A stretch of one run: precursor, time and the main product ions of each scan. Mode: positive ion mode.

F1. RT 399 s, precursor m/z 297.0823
#m/z|intensidade
91.057|7
207.030|10
225.043|54
226.042|12
227.029|12
248.988|15
265.019|28
266.016|9
267.000|85
267.999|23
268.997|10
281.052|35
283.031|100
284.028|24
285.030|20

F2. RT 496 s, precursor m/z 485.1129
#m/z|intensidade
207.031|3
209.035|2
223.061|10
224.066|6
225.049|12
226.043|9
227.039|14
228.041|6
281.053|2
283.046|5
284.049|4
285.017|3
287.006|3
299.061|8
300.063|8
301.059|16
302.056|6
303.058|2
357.068|4
358.068|2
485.113|100

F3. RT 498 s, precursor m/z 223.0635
#m/z|intensidade
191.001|74
207.030|64
209.011|100
211.010|23

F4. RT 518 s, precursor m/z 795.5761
#m/z|intensidade
125.001|5
146.982|28
184.073|100
185.077|7
195.003|7
196.072|9
597.488|5
601.518|5
603.542|10
623.498|9
624.502|6
625.510|8
747.494|8
749.513|8
750.516|4
780.553|9
784.575|10
785.584|10
786.607|8
787.605|6

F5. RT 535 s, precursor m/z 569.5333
#m/z|intensidade
117.034|4
117.077|4
123.118|4
313.296|4
317.250|7
318.251|7
551.527|4
569.533|100

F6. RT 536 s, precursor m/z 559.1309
#m/z|intensidade
223.064|12
224.066|4
225.045|8
226.057|2
227.040|5
282.051|1
283.048|3
285.008|4
286.009|3
287.007|5
299.063|7
300.062|3
301.058|8
302.059|2
355.070|5
356.075|5
357.069|14
358.067|6
359.064|2
373.096|3
374.100|2
559.132|100

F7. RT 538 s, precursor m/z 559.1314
#m/z|intensidade
223.062|10
224.065|6
225.056|9
226.043|3
227.039|7
268.995|2
281.049|2
283.048|3
285.011|4
286.008|3
287.009|6
299.061|9
300.063|5
301.061|11
302.059|3
355.071|7
356.070|5
357.069|15
358.070|5
359.065|2
373.099|2
559.131|100

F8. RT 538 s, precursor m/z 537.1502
#m/z|intensidade
73.048|8
207.031|8
223.063|54
224.065|14
225.043|40
226.043|11
227.041|7
266.998|13
281.051|10
285.010|63
286.010|19
287.007|12
299.061|63
300.063|13
301.058|10
303.018|7
355.070|100
356.070|30
357.067|17
359.029|7
371.099|21
373.087|6

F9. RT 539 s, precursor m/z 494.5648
#m/z|intensidade
242.284|3
494.566|100

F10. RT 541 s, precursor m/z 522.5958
#m/z|intensidade
270.316|4
522.597|100

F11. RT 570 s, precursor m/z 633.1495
#m/z|intensidade
223.065|5
224.063|5
225.060|6
226.044|3
227.043|4
281.053|2
285.007|5
286.009|3
287.006|4
299.062|8
300.060|4
301.055|6
355.071|12
356.070|9
357.067|18
358.067|6
359.027|3
361.028|5
371.095|2
372.099|2
373.101|5
633.150|100

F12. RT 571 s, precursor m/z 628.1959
#m/z|intensidade
149.044|6
167.055|7
223.064|47
224.064|10
225.043|18
267.000|5
281.051|11
285.009|37
286.010|8
297.082|9
299.062|49
300.062|12
301.060|6
355.070|100
356.070|36
357.067|20
359.029|30
360.028|7
371.101|25
372.102|8
373.090|7
429.088|11

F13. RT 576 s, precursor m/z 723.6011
#m/z|intensidade
95.086|4
135.116|5
148.997|34
167.008|5
184.074|4
247.242|4
265.252|10
307.266|5
313.270|7
469.265|6
577.523|38
578.520|14
599.502|25
600.506|10
601.516|18
602.535|5
603.532|24
604.529|5
623.491|7
625.518|10
721.476|5
723.604|100

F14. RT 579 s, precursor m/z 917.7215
#m/z|intensidade
317.206|2
319.226|6
320.228|3
597.491|3
598.492|3
599.509|4
600.503|5
601.521|2
603.532|3
633.509|2
637.478|8
638.483|4
639.484|3
751.526|3
878.724|2
913.731|3
914.736|3
915.704|4
917.720|100

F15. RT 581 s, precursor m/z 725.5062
#m/z|intensidade
97.102|4
109.099|5
121.103|7
135.118|5
148.998|46
149.131|5
183.042|10
265.254|15
339.285|9
577.521|11
578.520|6
599.505|19
600.500|10
601.518|14
602.529|7
603.469|5
603.535|100
604.536|26
625.518|9
723.492|7
723.588|5
725.509|26

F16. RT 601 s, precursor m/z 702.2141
#m/z|intensidade
149.044|9
167.055|9
223.064|45
224.065|9
225.044|19
281.051|10
285.010|29
297.082|10
299.062|50
300.063|15
341.018|11
355.070|100
356.071|36
357.069|19
359.029|45
360.029|14
371.102|26
372.102|10
429.089|21
430.090|10
577.519|12
603.535|11

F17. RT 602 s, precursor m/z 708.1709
#m/z|intensidade
223.064|4
224.065|3
225.057|2
285.009|2
287.008|3
299.062|5
300.065|4
301.059|5
302.059|2
355.069|4
356.070|7
357.068|10
358.067|8
359.027|3
360.030|4
361.028|5
362.030|2
373.098|3
374.096|2
431.087|3
432.092|3
708.170|100

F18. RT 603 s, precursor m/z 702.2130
#m/z|intensidade
167.055|11
223.064|48
224.064|9
225.043|20
281.051|12
285.010|35
286.009|9
297.081|9
299.061|55
300.062|15
301.060|10
355.070|100
356.071|36
357.068|20
359.028|44
360.029|16
361.027|10
371.101|22
372.102|9
429.088|20
577.519|24
603.535|17

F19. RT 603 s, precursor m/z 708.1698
#m/z|intensidade
149.044|3
167.055|3
223.064|6
224.061|4
225.062|7
287.007|4
288.007|3
299.064|5
300.062|5
301.060|7
302.062|3
355.070|4
356.072|9
357.069|14
358.067|8
359.033|4
360.027|3
361.026|5
373.097|3
578.524|7
579.524|4
708.170|100

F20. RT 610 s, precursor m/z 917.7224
#m/z|intensidade
148.998|3
161.137|2
263.237|2
319.226|6
597.487|2
598.502|2
599.502|6
600.506|2
601.522|2
603.546|2
637.482|11
638.480|4
748.488|2
751.527|9
752.537|3
753.538|2
877.732|3
878.732|2
913.737|3
914.750|2
915.703|5
917.719|100

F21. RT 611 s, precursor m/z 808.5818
#m/z|intensidade
146.981|16
184.073|100
603.538|6
623.505|6
625.518|12
626.518|5
747.495|6
749.507|11
750.512|5
804.699|7
805.714|8
806.560|10
806.719|5
808.582|18

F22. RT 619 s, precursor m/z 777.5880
#m/z|intensidade
146.983|2
184.073|16
185.077|2
265.249|2
339.291|3
479.335|2
497.346|13
498.349|4
575.510|1
577.524|2
597.492|3
603.533|5
604.534|2
721.480|3
733.568|2
773.501|3
774.510|11
775.512|4
775.575|4
775.634|3
777.586|100

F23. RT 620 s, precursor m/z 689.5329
#m/z|intensidade
277.217|2
409.293|34
410.296|12
575.512|4
577.515|5
589.496|3
687.471|4
687.585|3
687.647|3
689.534|100

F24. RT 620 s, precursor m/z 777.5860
#m/z|intensidade
146.982|7
184.075|29
185.074|5
479.336|6
497.346|7
521.422|5
577.522|5
603.533|11
721.480|5
761.553|7
762.555|3
773.500|4
774.504|13
775.505|6
775.568|6
777.584|100

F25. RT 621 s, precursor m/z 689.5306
#m/z|intensidade
391.278|5
409.293|39
410.302|7
575.504|7
576.521|4
577.516|7
687.480|9
689.534|100

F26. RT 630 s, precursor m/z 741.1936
#m/z|intensidade
147.066|8
149.044|28
167.055|30
221.085|10
225.043|17
239.095|33
240.095|6
281.051|21
285.009|13
299.062|100
300.062|26
301.059|16
341.018|13
344.976|16
355.069|25
356.071|8
359.028|60
360.029|20
361.027|8
415.037|29
416.036|11
429.088|12

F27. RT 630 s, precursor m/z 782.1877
#m/z|intensidade
184.073|89
223.063|5
299.063|8
300.062|5
301.059|7
355.070|10
356.071|10
357.069|14
358.068|6
359.029|4
360.030|4
361.026|6
373.099|4
782.188|100

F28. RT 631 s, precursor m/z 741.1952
#m/z|intensidade
147.065|9
149.045|38
167.055|37
221.085|12
225.043|25
239.095|39
240.096|8
281.051|22
282.051|7
285.010|13
299.062|100
300.063|26
301.059|16
341.019|12
344.977|19
355.070|22
359.028|59
360.029|17
361.027|11
415.036|26
416.036|10
429.087|12

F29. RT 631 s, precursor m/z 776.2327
#m/z|intensidade
167.055|9
223.063|36
224.064|7
225.044|12
281.051|10
285.010|22
297.082|10
299.062|51
300.061|11
301.060|7
341.018|7
355.070|100
356.071|36
357.068|21
359.028|38
360.029|15
371.101|32
372.102|12
373.089|9
429.089|22
430.088|9
445.120|9

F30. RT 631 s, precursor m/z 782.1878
#m/z|intensidade
184.073|100
299.062|5
301.060|5
355.068|6
356.071|7
357.068|10
358.068|5
782.189|49

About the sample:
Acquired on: maXis
Run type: blank
Method: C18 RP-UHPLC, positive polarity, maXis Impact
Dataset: GFOP - Food - Plate18 fermentedLQ
Accession: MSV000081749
